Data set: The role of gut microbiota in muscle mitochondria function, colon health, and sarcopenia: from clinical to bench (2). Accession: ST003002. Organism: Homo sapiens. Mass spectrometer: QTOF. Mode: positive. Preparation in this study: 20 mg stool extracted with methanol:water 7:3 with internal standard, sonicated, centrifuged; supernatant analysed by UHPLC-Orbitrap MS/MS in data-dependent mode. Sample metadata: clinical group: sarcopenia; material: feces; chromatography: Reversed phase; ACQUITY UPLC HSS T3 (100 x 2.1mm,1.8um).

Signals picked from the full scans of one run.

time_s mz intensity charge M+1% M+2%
636 663.461 5.4e2 - - -
637 637.406 5.3e2 - - -
637 266.248 4.6e2 - - -
637 396.253 1.3e3 - - -
637 352.321 5.4e2 - - -
638 427.357 1.1e3 1 37 -
638 280.263 6.1e2 - - -
638 228.129 3.4e2 - - -
639 531.386 1.5e3 1 26 -
639 619.434 9.8e2 - - -
639 618.427 9.3e2 - - -
639 165.090 3.1e2 - - -
640 780.465 2.8e2 - - -
640 283.175 4.2e2 - - -
641 441.299 1.4e3 - - -
641 479.276 1.3e3 - - -
641 483.408 1.3e3 - - -
641 442.305 1.1e3 - - -
641 575.412 1.0e3 - - -
642 444.338 7.0e2 - - -
642 195.122 5.7e2 - - -
642 89.060 4.5e2 - - -
643 278.247 7.0e2 - - -
643 499.339 3.0e2 - - -
645 425.341 3.5e2 - - -
646 461.362 9.9e2 1 37 -
646 350.326 7.7e2 - - -
646 151.096 5.0e2 - - -
646 485.323 3.8e2 - - -
646 560.368 2.7e2 - - -
646 538.386 1.0e3 - - -
646 377.325 6.8e2 - - -
646 422.268 5.5e2 - - -
646 239.149 5.2e2 - - -
647 355.281 6.4e2 - - -
647 279.232 3.1e2 - - -
647 163.133 3.5e2 - - -
648 417.300 1.4e3 1 30 -
649 392.259 4.1e2 - - -
649 600.467 3.4e2 - - -
650 539.388 3.4e2 - - -
650 674.460 4.6e2 - - -
650 407.294 4.5e2 - - -
650 408.301 4.3e2 - - -
651 551.264 1.1e3 - - -
651 425.304 7.2e2 - - -
651 306.279 5.8e2 - - -
652 158.963 2.7e2 - - -
652 602.431 9.4e2 - - -
653 412.285 1.3e3 - - -
653 426.312 5.5e2 - - -
654 163.132 2.7e2 - - -
655 567.295 5.4e2 - - -
655 618.426 4.8e2 - - -
655 619.433 3.4e2 - - -
656 548.299 6.5e2 - - -
656 531.273 1.4e3 1 38 -
657 279.232 4.4e2 - - -
657 439.356 4.2e2 - - -
657 441.370 2.6e2 - - -
658 533.381 3.8e2 - - -
658 281.246 2.9e2 - - -
659 637.304 9.0e2 - - -
659 659.286 5.9e2 - - -
659 447.349 2.4e2 - - -
660 444.349 3.1e2 - - -
660 268.263 5.2e2 - - -
660 428.360 3.0e2 - - -
661 597.414 6.4e2 - - -
661 425.341 3.8e2 - - -
662 600.416 1.2e3 1 44 -
662 674.461 5.4e2 - - -
662 679.417 1.5e3 1 38 -
662 535.396 3.5e2 - - -
663 650.311 7.4e2 - - -
663 701.401 4.2e2 - - -
663 158.964 3.7e2 - - -
663 479.313 5.1e2 - - -
663 485.359 2.9e2 - - -
664 443.347 1.1e3 - - -
664 439.321 8.0e2 - - -
664 672.524 7.4e2 - - -
664 499.339 6.1e2 - - -
664 429.333 5.0e2 - - -
664 567.295 4.1e2 - - -
664 716.550 3.9e2 - - -
665 561.410 3.6e2 - - -
665 565.280 1.5e3 1 39 -
665 564.272 3.7e2 - - -
666 459.346 1.0e3 - - -
666 513.319 7.4e2 - - -
666 535.302 5.4e2 - - -
666 349.273 4.0e2 - - -
666 694.139 2.6e2 - - -
667 332.295 4.0e2 - - -
667 444.352 3.3e2 - - -
668 369.298 2.7e2 - - -
668 585.475 5.4e2 - - -
668 107.967 3.0e2 - - -
669 270.279 1.2e3 - - -
669 181.122 8.8e2 - - -
669 441.299 6.1e2 - - -
669 463.282 3.8e2 - - -
669 529.890 3.3e2 - - -
670 589.431 3.7e2 - - -
670 563.264 1.4e3 1 43 -
670 356.315 7.4e2 - - -
670 679.417 3.8e2 - - -
671 501.376 8.1e2 - - -
671 457.349 1.4e3 - - -
671 89.060 3.7e2 - - -
672 628.498 1.1e3 1 43 -
672 600.466 3.0e2 - - -
672 151.096 4.1e2 - - -
673 461.361 5.7e2 - - -
673 195.122 5.4e2 - - -
673 425.375 4.4e2 - - -
673 364.342 5.4e2 - - -
673 391.341 3.7e2 - - -
674 608.285 1.1e3 1 45 -
674 535.269 7.3e2 - - -
674 552.270 6.6e2 - - -
674 553.278 6.6e2 - - -
674 569.274 4.6e2 - - -
674 443.387 3.5e2 - - -
674 283.175 3.1e2 - - -
675 292.263 6.2e2 - - -
675 483.381 4.5e2 - - -
675 541.449 6.5e2 - - -
675 545.402 4.7e2 - - -
675 458.353 3.7e2 - - -
675 584.261 3.0e2 - - -
676 87.044 5.4e2 - - -
677 185.115 8.0e2 - - -
677 227.126 1.3e3 - - -
678 408.368 1.4e3 1 26 -
678 239.148 3.8e2 - - -
679 413.324 9.5e2 - - -
679 369.297 3.6e2 - - -
681 281.247 6.8e2 - - -
681 330.300 1.0e3 - - -
681 429.333 5.0e2 - - -
682 565.280 6.3e2 - - -
685 107.967 3.2e2 - - -
686 483.407 3.0e2 - - -
686 370.331 7.3e2 - - -
687 158.964 3.9e2 - - -
688 593.274 6.2e2 - - -
688 426.312 4.7e2 - - -
689 663.454 4.5e2 - - -
689 463.281 3.8e2 - - -
690 279.231 3.9e2 - - -
690 575.467 2.6e2 - - -
691 425.304 3.4e2 - - -
691 600.465 2.7e2 - - -
692 308.295 1.6e3 - - -
692 205.123 3.5e2 - - -
693 443.341 5.9e2 - - -
694 457.339 6.4e2 - - -
694 440.325 4.3e2 - - -
694 597.448 3.4e2 - - -
694 479.312 4.2e2 - - -
694 408.307 3.6e2 - - -
695 561.409 2.8e2 - - -
695 457.329 6.9e2 - - -
696 417.335 4.8e2 - - -
696 418.343 9.0e2 - - -
696 399.322 3.7e2 - - -
697 400.332 4.0e2 - - -
698 413.261 6.3e2 - - -
698 438.378 3.9e2 - - -
698 227.126 8.6e2 - - -
698 185.115 6.9e2 - - -
698 556.441 3.1e2 - - -
698 394.353 3.0e2 - - -
698 279.232 2.4e2 - - -
699 294.280 3.8e2 - - -
702 667.612 1.2e3 1 32 -
702 356.292 1.1e3 - - -
702 413.322 3.4e2 - - -
702 399.307 3.2e2 - - -
702 613.443 3.0e2 - - -
703 457.349 4.4e2 - - -
703 501.374 2.9e2 - - -
704 468.388 2.8e2 - - -
705 469.329 1.3e3 1 28 -
706 429.336 1.2e3 - - -
706 185.116 3.2e2 - - -
707 413.378 1.0e3 1 34 -
707 107.967 3.0e2 - - -
708 306.279 7.1e2 - - -
708 283.263 5.1e2 - - -
709 443.346 6.1e2 - - -
709 483.343 4.7e2 - - -
711 490.389 3.6e2 - - -
712 496.420 3.3e2 - - -
713 413.324 2.4e2 - - -
714 427.357 3.1e2 - - -
714 658.508 2.6e2 - - -
715 399.307 2.8e2 - - -
